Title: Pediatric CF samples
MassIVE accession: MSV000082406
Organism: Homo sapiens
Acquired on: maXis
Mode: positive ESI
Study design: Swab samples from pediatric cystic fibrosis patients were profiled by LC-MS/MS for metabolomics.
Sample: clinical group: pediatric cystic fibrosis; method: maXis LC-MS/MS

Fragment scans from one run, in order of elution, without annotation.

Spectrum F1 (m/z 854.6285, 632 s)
s over 20% | 157.115; 175.133; 233.169; 283.261; 284.263; 851.690; 852.715; 854.625
m 5 to 20% | 117.086; 203.130; 215.157; 307.261; 367.265; 389.250; 407.307; 447.295; 485.335; 795.538

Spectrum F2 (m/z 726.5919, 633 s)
s over 20% | 726.592
m 5 to 20% | 203.174; 283.257; 284.261; 337.103; 387.250; 724.513
w up to 5% | 141.123; 175.140; 199.165; 216.917; 445.264; 494.392; 503.342; 693.654; 723.532; 724.489; 724.599

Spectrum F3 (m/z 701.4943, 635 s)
s over 20% | 309.275; 310.284; 417.224; 545.416; 698.562; 699.491; 699.557; 701.497
m 5 to 20% | 128.075; 195.129; 223.093; 233.172; 261.140; 289.100; 311.293; 657.447; 697.570; 698.973

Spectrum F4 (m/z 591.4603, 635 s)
s over 20% | 199.165; 307.186; 308.191; 589.425; 591.461
m 5 to 20% | 105.064; 111.075; 133.087; 137.023; 161.094; 189.166; 303.155; 309.203; 319.188; 365.146; 388.233; 438.286; 588.560

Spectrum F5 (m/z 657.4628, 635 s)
s over 20% | 233.078; 309.284; 401.225; 654.531; 655.480; 655.521; 657.459
m 5 to 20% | 149.049; 264.287; 265.232; 297.283; 311.288; 340.103; 345.236; 402.240; 403.243; 589.474; 591.462

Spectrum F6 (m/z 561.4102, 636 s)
s over 20% | 561.410
m 5 to 20% | 275.121; 559.513
w up to 5% | 99.074; 123.076; 157.094; 167.104; 169.158; 209.075; 227.196; 255.227; 282.269; 283.263; 297.274; 523.418; 542.540; 559.389; 559.442

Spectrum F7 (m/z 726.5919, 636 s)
s over 20% | 726.588
m 5 to 20% | 93.065; 117.085; 199.167; 247.133; 283.260; 657.451; 658.448; 723.526; 724.531
w up to 5% | 163.115; 201.085; 391.271; 415.250; 574.875; 591.419; 723.597; 724.588

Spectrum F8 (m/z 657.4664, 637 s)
s over 20% | 309.275; 401.227; 654.534; 657.459
m 5 to 20% | 147.114; 233.071; 265.241; 307.266; 310.288; 311.290; 319.195; 345.235; 366.132; 373.189; 401.274; 402.227; 653.533; 655.480

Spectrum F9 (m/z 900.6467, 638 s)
s over 20% | 99.075; 115.069; 157.120; 175.130; 233.171; 244.168; 251.180; 283.258; 309.270; 331.224; 337.099; 407.297; 558.415; 561.414; 897.665; 897.738; 898.673; 900.645

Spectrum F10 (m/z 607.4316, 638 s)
s over 20% | 605.441; 605.506; 607.437
m 5 to 20% | 99.076; 117.089; 161.096; 183.102; 215.162; 233.170; 271.210; 291.213; 295.185; 319.191; 365.131; 423.353; 448.283; 505.330; 563.374

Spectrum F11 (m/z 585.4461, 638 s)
s over 20% | 411.359; 412.362
m 5 to 20% | 99.066; 125.098; 153.128; 277.209; 279.195; 283.280; 299.299; 301.134; 302.190; 303.154; 329.212; 383.343; 397.342; 413.375; 564.384; 566.565

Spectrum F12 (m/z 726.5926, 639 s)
s over 20% | 726.597
m 5 to 20% | 95.042; 109.070; 183.103; 198.194; 199.166; 283.265; 286.265; 298.170; 313.197; 331.187; 373.228; 401.241; 457.328; 535.387; 723.536; 723.569; 724.557

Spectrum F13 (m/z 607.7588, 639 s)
s over 20% | 108.081; 115.070; 117.087; 167.108; 175.130; 227.195; 233.171; 291.219; 331.206; 337.103; 389.248; 447.288; 448.289; 471.370; 505.342; 564.384; 604.452; 605.461

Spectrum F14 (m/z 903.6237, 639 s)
s over 20% | 117.087; 157.118; 186.120; 215.139; 233.174; 244.163; 291.214; 302.208; 360.250; 389.254; 505.330; 561.414; 900.156; 900.647; 901.130; 901.632; 901.688; 903.635

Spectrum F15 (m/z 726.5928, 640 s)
s over 20% | 723.573; 726.592
m 5 to 20% | 175.106; 217.144; 243.205; 268.165; 283.258; 285.276; 297.096; 317.203; 377.226; 397.379; 525.860; 723.499; 724.273; 724.540; 724.603; 725.059

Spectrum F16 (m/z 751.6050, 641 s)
s over 20% | 309.278; 311.294; 749.590; 751.603
m 5 to 20% | 109.095; 173.127; 270.897; 310.203; 310.278; 312.295; 337.100; 345.244; 465.366; 525.355; 619.460; 709.373; 748.588; 749.540

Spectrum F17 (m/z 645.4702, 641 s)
s over 20% | 361.196; 643.452; 645.471
m 5 to 20% | 209.113; 230.143; 233.074; 283.266; 297.274; 309.285; 331.156; 337.097; 359.187; 362.204; 389.299; 403.242; 411.362; 629.443; 642.517

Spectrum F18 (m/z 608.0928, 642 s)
s over 20% | 99.078; 115.071; 157.122; 175.127; 226.953; 291.213; 337.111; 371.237; 389.254; 409.767; 447.289; 448.298; 467.307; 505.340; 563.377; 605.428; 605.500; 606.448

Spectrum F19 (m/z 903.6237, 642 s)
s over 20% | 117.086; 157.119; 175.129; 186.121; 215.143; 244.162; 447.292; 505.341; 563.371; 621.417; 679.464; 737.501; 795.540; 900.144; 900.648; 901.149; 901.656; 903.630

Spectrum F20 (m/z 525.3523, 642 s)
s over 20% | 523.598; 525.350
m 5 to 20% | 95.081; 97.060; 119.085; 123.110; 141.050; 211.130; 319.057; 347.330; 457.329; 522.592; 523.439
w up to 5% | 83.077; 215.123; 469.213; 508.434; 523.395

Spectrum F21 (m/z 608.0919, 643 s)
s over 20% | 117.091; 175.128; 186.125; 195.143; 233.169; 291.216; 331.202; 371.236; 380.240; 389.247; 447.292; 448.291; 505.339; 506.346; 563.379; 564.384; 605.446; 606.457

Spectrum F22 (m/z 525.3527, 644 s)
s over 20% | 522.592; 525.352
m 5 to 20% | 93.068; 97.061; 105.029; 119.077; 141.093; 158.968; 193.120; 197.118; 201.097; 231.135; 290.284; 311.224; 443.385; 481.349; 523.452; 523.596

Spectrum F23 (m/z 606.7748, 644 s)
s over 20% | 117.086; 137.101; 157.120; 175.129; 186.119; 233.171; 291.212; 313.203; 337.101; 365.133; 389.251; 438.289; 447.288; 503.315; 505.332; 563.372; 603.454; 604.447

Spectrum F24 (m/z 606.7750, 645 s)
s over 20% | 115.071; 117.087; 175.126; 186.119; 233.173; 244.163; 273.184; 291.216; 313.193; 389.252; 409.262; 447.287; 448.295; 505.330; 506.333; 563.378; 603.456; 604.435

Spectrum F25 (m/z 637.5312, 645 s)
s over 20% | 635.478; 637.536
m 5 to 20% | 191.176; 193.119; 199.169; 283.260; 284.262; 309.275; 325.198; 337.100; 365.137; 395.373
w up to 5% | 157.102; 167.102; 205.120; 414.378; 526.865; 635.558

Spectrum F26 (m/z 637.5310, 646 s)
s over 20% | 199.165; 637.533
m 5 to 20% | 283.259; 284.261; 309.279; 325.191; 337.100; 571.426; 634.586; 635.483
w up to 5% | 121.100; 133.084; 162.058; 167.072; 167.103; 211.093; 281.244; 423.358

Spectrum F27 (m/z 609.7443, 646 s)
s over 20% | 175.131; 233.176; 293.171; 389.246; 447.292; 505.333; 595.447; 607.477; 609.744
m 5 to 20% | 117.087; 157.119; 313.192; 342.218; 409.266; 448.297; 467.310; 563.383; 607.530

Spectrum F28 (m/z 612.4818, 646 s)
s over 20% | 195.099; 275.160; 293.173; 609.405; 609.743; 610.085; 610.413
m 5 to 20% | 147.109; 149.092; 167.105; 194.129; 309.169; 359.211; 595.462; 609.446; 609.515; 610.522; 610.739

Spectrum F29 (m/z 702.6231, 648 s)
s over 20% | 309.278; 310.278; 311.291; 365.133; 417.227
m 5 to 20% | 283.261; 312.298; 415.217; 418.225; 419.234; 419.297; 699.516; 700.526; 702.620
w up to 5% | 163.073; 265.253; 443.359; 700.477

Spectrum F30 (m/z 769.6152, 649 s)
s over 20% | 765.566; 767.599; 769.615
m 5 to 20% | 121.098; 227.201; 283.259; 284.263; 338.110; 365.138; 765.664; 766.576
w up to 5% | 109.100; 177.114; 249.148; 337.101; 429.334; 501.277; 699.466

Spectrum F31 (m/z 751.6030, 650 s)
s over 20% | 309.276; 311.292; 751.600
m 5 to 20% | 117.090; 136.079; 209.113; 227.199; 310.279; 312.297; 347.320; 353.227; 471.289; 748.535; 748.615; 748.656; 749.562; 749.639; 749.683

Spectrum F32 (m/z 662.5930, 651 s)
s over 20% | 283.261; 284.264; 309.275; 659.476
m 5 to 20% | 133.082; 285.270; 307.259; 310.285; 311.294; 337.102; 346.240; 349.163; 376.225; 403.241; 660.485
w up to 5% | 251.131; 367.357; 599.523

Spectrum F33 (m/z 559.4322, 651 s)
s over 20% | 275.161
m 5 to 20% | 261.141; 276.164; 557.403; 559.428
w up to 5% | 247.111; 273.144; 274.941; 277.175; 297.282; 313.173; 412.380; 557.464

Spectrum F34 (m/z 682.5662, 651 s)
s over 20% | 337.102; 365.135; 366.140; 682.570
m 5 to 20% | 338.104; 367.138; 399.212; 401.228; 679.545; 680.567
w up to 5% | 101.109; 199.142; 222.153; 243.098; 261.147; 361.231; 644.432; 679.470

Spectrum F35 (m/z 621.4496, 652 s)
s over 20% | 621.450
m 5 to 20% | 195.095; 211.089; 309.274; 367.355; 619.450; 619.483
w up to 5% | 107.082; 108.083; 140.074; 165.088; 183.109; 205.158; 277.178; 293.137; 396.372; 429.324; 451.354

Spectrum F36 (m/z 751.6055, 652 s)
s over 20% | 311.287; 751.599
m 5 to 20% | 99.077; 207.116; 227.199; 307.259; 310.282; 312.297; 337.101; 338.251; 353.227; 465.362; 616.441; 748.565; 748.640; 749.518; 749.585; 749.678

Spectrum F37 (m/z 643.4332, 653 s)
s over 20% | 233.074; 643.430
m 5 to 20% | 333.164; 641.446; 641.481
w up to 5% | 93.067; 177.087; 215.136; 239.134; 293.174; 296.189; 309.277; 338.113; 359.181; 359.225; 361.231; 411.365; 640.529

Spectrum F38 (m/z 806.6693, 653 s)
s over 20% | 283.258; 307.263; 323.261
m 5 to 20% | 151.091; 239.144; 283.177; 284.262; 308.278; 311.284; 365.132; 547.412; 643.436; 802.603; 803.550; 803.590; 803.872; 803.961; 806.673

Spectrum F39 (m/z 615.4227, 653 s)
s over 20% | 411.355; 615.422
m 5 to 20% | 123.110; 149.093; 272.069; 278.173; 283.263; 309.281; 329.241; 331.150; 331.182; 333.195; 412.360; 413.365; 597.463; 613.433; 613.479; 613.515

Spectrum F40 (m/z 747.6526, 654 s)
s over 20% | 309.276; 745.517
m 5 to 20% | 262.251; 263.257; 295.262; 310.280; 311.292; 312.296; 337.106; 744.515; 745.174; 745.579; 745.852; 747.645
w up to 5% | 133.083; 161.132; 226.955; 590.468

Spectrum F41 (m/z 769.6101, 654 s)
s over 20% | 283.260; 765.570; 767.596; 769.616
m 5 to 20% | 284.266; 401.231; 766.573
w up to 5% | 233.150; 249.109; 275.155; 285.267; 337.103; 338.115; 409.383; 411.358; 419.341; 485.286; 643.430

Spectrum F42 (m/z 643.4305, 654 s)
s over 20% | 233.072; 643.432
m 5 to 20% | 183.098; 187.151; 213.069; 227.125; 293.177; 309.131; 326.205; 333.164; 359.181; 360.217; 385.229; 411.358; 639.565; 640.547; 641.442; 641.516

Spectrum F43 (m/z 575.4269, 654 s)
s over 20% | 283.260; 337.107; 575.430
m 5 to 20% | 255.229; 261.102; 261.159; 269.244; 277.174; 284.261; 311.286; 319.219; 365.143; 457.332; 573.415
w up to 5% | 249.103; 289.130; 338.109; 515.459

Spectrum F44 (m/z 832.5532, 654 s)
s over 20% | 309.282; 764.562; 765.564
m 5 to 20% | 121.100; 133.088; 227.195; 511.402; 549.429; 634.584; 762.545; 763.565; 766.575; 829.573; 829.671; 830.566; 830.637
w up to 5% | 310.281; 467.271

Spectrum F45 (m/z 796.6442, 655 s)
s over 20% | 227.199; 796.644
m 5 to 20% | 99.074; 117.086; 157.122; 175.137; 215.168; 228.205; 233.172; 243.207; 271.272; 291.210; 325.275; 365.137; 496.853; 563.373; 679.447; 792.696

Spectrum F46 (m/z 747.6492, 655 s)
s over 20% | 309.277; 310.279
m 5 to 20% | 107.082; 262.251; 311.292; 312.297; 745.513
w up to 5% | 113.131; 117.085; 133.083; 227.202; 263.256; 337.103; 465.357; 467.804; 563.519; 744.527; 745.835

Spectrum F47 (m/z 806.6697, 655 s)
s over 20% | 283.260; 307.261; 309.277; 323.254; 804.545
m 5 to 20% | 133.082; 177.125; 203.174; 245.226; 284.265; 308.261; 337.107; 509.392; 510.419; 550.423; 803.547; 804.625; 804.672

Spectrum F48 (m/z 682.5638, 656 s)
s over 20% | 337.101; 338.106; 365.134; 366.136; 682.565
m 5 to 20% | 367.143; 401.228; 679.542; 680.550
w up to 5% | 151.108; 233.112; 239.160; 261.148; 284.261; 341.213; 399.206; 402.235; 645.432

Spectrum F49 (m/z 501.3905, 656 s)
s over 20% | 501.390
m 5 to 20% | 119.082; 133.097; 151.089; 173.091; 199.149; 199.172; 217.118; 244.151; 257.130; 485.350; 499.346
w up to 5% | 271.254; 366.136; 454.414; 499.308

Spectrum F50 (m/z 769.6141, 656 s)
s over 20% | 767.603; 769.612
m 5 to 20% | 283.261; 284.263; 285.265; 765.578; 766.579
w up to 5% | 117.096; 178.122; 291.185; 311.300; 337.100; 384.284; 397.340; 470.288; 485.248; 766.657; 767.481

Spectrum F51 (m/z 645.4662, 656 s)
s over 20% | 333.170; 411.361; 643.441; 645.471
m 5 to 20% | 148.065; 167.142; 233.075; 253.062; 283.259; 295.264; 305.202; 337.122; 362.245; 363.212; 386.233; 387.229; 481.355; 589.437

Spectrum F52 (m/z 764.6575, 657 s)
s over 20% | 283.260
m 5 to 20% | 284.263; 307.259; 764.662
w up to 5% | 133.083; 308.264; 761.582

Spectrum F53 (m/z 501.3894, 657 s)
s over 20% | 199.163; 501.391
m 5 to 20% | 91.047; 171.112; 185.144; 217.117; 218.121; 237.149; 337.103; 467.296; 499.369

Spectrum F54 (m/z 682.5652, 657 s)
s over 20% | 337.102; 365.133; 366.136; 682.564
m 5 to 20% | 338.107; 367.141; 401.227; 679.549; 680.547
w up to 5% | 239.163; 267.118; 339.109; 361.245; 371.250; 399.208; 525.403

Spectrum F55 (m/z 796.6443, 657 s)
s over 20% | 227.197; 233.173; 796.636
m 5 to 20% | 115.073; 147.098; 175.130; 178.115; 228.202; 291.214; 311.300; 319.171; 447.282; 448.294; 497.338; 505.328; 541.373; 737.513; 793.542

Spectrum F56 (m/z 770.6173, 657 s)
s over 20% | 767.599; 768.584; 770.620
m 5 to 20% | 107.064; 133.079; 167.108; 217.193; 251.125; 284.266; 285.271; 337.105; 371.215; 391.205; 467.334; 629.445; 635.462; 718.550; 766.588

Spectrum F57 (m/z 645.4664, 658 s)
s over 20% | 331.155; 361.195; 643.424; 643.457; 645.470
m 5 to 20% | 95.082; 135.112; 163.107; 227.123; 233.074; 280.271; 283.260; 333.161; 333.208; 337.099; 361.236; 621.399; 642.534

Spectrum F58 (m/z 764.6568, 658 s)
s over 20% | 283.261; 284.263; 307.260
m 5 to 20% | 764.651
w up to 5% | 281.243; 308.263; 323.250; 337.101; 339.249; 629.427; 761.534; 761.583; 762.595

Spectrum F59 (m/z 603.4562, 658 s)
s over 20% | 317.170; 319.184; 320.187; 601.440; 603.454
m 5 to 20% | 117.083; 209.113; 227.197; 283.257; 318.172; 337.105; 365.129; 412.362; 600.435
w up to 5% | 161.131; 201.161; 223.096; 366.130

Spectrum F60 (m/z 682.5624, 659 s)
s over 20% | 337.102; 338.105; 365.132; 366.137; 682.569
m 5 to 20% | 367.142; 679.546; 680.548
w up to 5% | 183.099; 233.113; 283.263; 365.213; 401.225; 680.458

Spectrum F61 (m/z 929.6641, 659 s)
s over 20% | 117.087; 157.117; 175.131; 186.118; 233.173; 291.215; 926.689; 927.182; 927.647; 928.151; 929.664
m 5 to 20% | 115.069; 159.136; 215.136; 534.866; 563.391; 679.457; 925.684

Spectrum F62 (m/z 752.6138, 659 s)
s over 20% | 227.198; 752.612
m 5 to 20% | 145.103; 225.213; 228.201; 310.283; 311.291; 325.125; 337.104; 365.136; 411.363; 412.379; 443.273; 465.364; 749.577; 749.625; 750.576
w up to 5% | 359.280

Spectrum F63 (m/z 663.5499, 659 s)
s over 20% | 311.290; 661.468; 663.547
m 5 to 20% | 147.076; 183.121; 211.174; 227.195; 283.263; 307.258; 309.274; 310.291; 337.098; 351.108; 365.132; 365.286; 377.236; 660.471; 661.547

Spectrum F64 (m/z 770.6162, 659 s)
s over 20% | 767.605; 768.599; 770.620
m 5 to 20% | 161.130; 189.124; 216.920; 236.225; 260.231; 283.260; 284.263; 294.233; 337.106; 415.312; 488.317; 629.453; 766.670; 767.523; 768.661

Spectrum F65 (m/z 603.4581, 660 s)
s over 20% | 317.170; 319.185; 603.459
m 5 to 20% | 297.275; 307.186; 318.175; 320.186; 365.134; 601.436
w up to 5% | 209.115; 227.199; 309.276; 321.239; 366.137; 397.389; 412.365; 445.355; 600.434

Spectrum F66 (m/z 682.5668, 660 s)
s over 20% | 337.101; 365.134; 366.140; 679.546; 682.565
m 5 to 20% | 338.105; 367.139; 680.553
w up to 5% | 243.093; 267.117; 339.111; 371.255; 399.213; 401.228; 680.482; 680.970

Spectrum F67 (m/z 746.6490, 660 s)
s over 20% | 309.277
m 5 to 20% | 262.250; 310.279; 311.296; 743.511; 743.583; 744.516; 744.835
w up to 5% | 117.085; 247.236; 312.302; 337.103; 351.215; 389.249; 545.514; 563.379; 675.479; 737.478

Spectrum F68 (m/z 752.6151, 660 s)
s over 20% | 227.196; 752.611
m 5 to 20% | 117.091; 133.080; 216.922; 228.198; 245.229; 271.218; 295.263; 309.287; 311.291; 359.277; 466.375; 483.366; 629.447; 749.578; 750.614
w up to 5% | 135.100

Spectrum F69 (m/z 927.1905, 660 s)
s over 20% | 101.092; 115.071; 117.087; 157.119; 159.132; 175.129; 186.121; 215.142; 233.171; 262.191; 291.213; 302.208; 309.227; 349.256; 407.300; 674.493; 737.505; 927.180

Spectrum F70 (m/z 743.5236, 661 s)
s over 20% | 309.279; 447.296; 496.324; 505.338; 562.511; 724.572; 741.513; 741.562
m 5 to 20% | 117.089; 175.127; 269.102; 302.208; 310.278; 544.500; 545.511; 679.455; 738.490; 740.588

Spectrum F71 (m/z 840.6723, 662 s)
s over 20% | 227.198; 840.670
m 5 to 20% | 121.104; 157.118; 189.161; 272.176; 274.185; 281.211; 283.258; 311.286; 312.291; 365.129; 505.325; 525.356; 681.497; 837.217; 837.622; 838.655

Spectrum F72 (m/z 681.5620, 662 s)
s over 20% | 337.101; 365.134; 366.137; 681.562
m 5 to 20% | 338.106; 679.546
w up to 5% | 283.260; 284.263; 285.266; 367.139; 678.533

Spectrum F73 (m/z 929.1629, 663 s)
s over 20% | 87.039; 115.072; 117.087; 157.120; 175.131; 233.171; 273.186; 291.212; 302.205; 407.300; 505.334; 679.450; 926.687; 927.182; 929.166
m 5 to 20% | 186.120; 349.255; 447.297

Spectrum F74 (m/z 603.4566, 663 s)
s over 20% | 319.185
m 5 to 20% | 320.192; 365.134; 601.444; 603.454
w up to 5% | 175.145; 188.147; 259.168; 283.266; 291.121; 291.153; 297.242; 317.177; 319.238; 321.191; 366.140; 389.253
